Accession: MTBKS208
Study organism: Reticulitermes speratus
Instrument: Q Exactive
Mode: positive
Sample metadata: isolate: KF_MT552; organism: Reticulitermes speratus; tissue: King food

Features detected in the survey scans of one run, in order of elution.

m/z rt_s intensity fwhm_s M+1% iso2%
469.285 1328 9.3e4 12 - -
451.260 1328 9.3e4 12 - -
681.495 1328 9.0e4 19 - -
487.349 1328 8.7e4 9 - -
511.256 1328 8.2e4 12 - -
276.217 1328 8.0e4 260 - -
560.302 1328 7.7e4 11 - -
463.236 1328 6.3e4 11 - -
470.289 1328 5.3e4 12 - -
504.263 1328 5.3e4 10 - -
460.256 1328 4.9e4 35 - -
522.291 1328 4.1e4 31 - -
532.344 1328 4.1e4 12 - -
376.342 1330 2.3e5 12 33 -
785.599 1330 1.4e5 9 - -
500.244 1330 1.2e5 12 - -
539.320 1330 9.5e4 14 - -
410.238 1330 8.9e4 47 - -
499.258 1330 6.9e4 12 - -
476.286 1330 6.8e4 61 - -
446.239 1330 6.4e4 50 - -
448.218 1330 6.1e4 18 - -
418.207 1330 5.5e4 42 - -
321.206 1330 5.3e4 48 - -
504.281 1330 4.9e4 37 - -
338.218 1330 4.9e4 88 - -
308.170 1330 4.9e4 34 - -
480.426 1330 4.8e4 11 - -
604.255 1330 4.3e4 11 - -
365.324 1330 4.3e4 12 - -
506.260 1330 4.3e4 14 - -
438.234 1330 4.3e4 29 - -
550.322 1330 4.1e4 43 - -
281.247 1330 4.0e4 23 - -
378.211 1333 2.4e5 20 25 71
659.481 1333 1.2e5 12 - -
665.530 1333 1.1e5 9 - -
287.205 1333 8.5e4 65 - -
292.175 1333 6.5e4 225 - -
716.465 1333 5.0e4 11 - -
